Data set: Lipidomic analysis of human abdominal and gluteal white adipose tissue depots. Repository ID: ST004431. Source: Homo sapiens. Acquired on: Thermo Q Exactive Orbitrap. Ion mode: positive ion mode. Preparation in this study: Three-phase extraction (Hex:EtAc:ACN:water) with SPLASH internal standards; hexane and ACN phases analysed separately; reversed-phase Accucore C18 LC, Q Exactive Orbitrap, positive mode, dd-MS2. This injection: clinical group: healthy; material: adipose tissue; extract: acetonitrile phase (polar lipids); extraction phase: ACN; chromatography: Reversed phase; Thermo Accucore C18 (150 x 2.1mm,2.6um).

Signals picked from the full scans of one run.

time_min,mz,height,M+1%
19.61,369.2640,5.6e4,-
19.61,461.3654,5.2e4,-
19.66,841.6689,4.1e5,63
19.66,937.7849,2.1e5,-
19.66,963.7999,1.0e5,68
19.66,894.8097,5.5e4,-
19.66,450.3585,5.5e4,-
19.70,932.8295,1.7e5,-
19.70,683.6017,1.5e5,-
19.70,439.1514,1.3e5,-
19.70,340.9314,7.3e4,-
19.70,642.5325,6.4e4,-
19.74,867.6848,5.7e5,68
19.74,919.7163,3.6e5,64
19.74,875.7857,2.5e5,-
19.74,815.6549,1.9e5,56
19.74,926.8189,1.5e5,59
19.74,518.4068,6.6e4,-
19.79,263.1647,6.0e4,-
19.83,933.8327,1.3e5,-
19.83,938.7875,1.2e5,-
19.83,549.4885,6.2e4,-
19.88,269.1752,7.2e4,-
19.88,954.7605,6.0e4,-
19.88,818.7814,5.8e4,-
19.92,773.6643,4.8e5,53
19.92,335.2209,5.9e4,-
20.01,453.3988,6.9e4,-
20.06,922.7882,1.9e5,-
20.06,927.7429,1.7e5,-
20.06,478.1792,5.9e4,-
20.10,566.5712,5.9e4,-
20.10,421.8892,5.2e4,-
20.14,834.7559,4.5e5,56
20.14,839.7117,3.8e5,61
20.14,886.7893,1.6e5,66
20.14,891.7423,1.3e5,-
20.14,615.4575,5.7e4,-
20.14,582.8632,4.6e4,-
20.19,699.7974,6.5e4,-
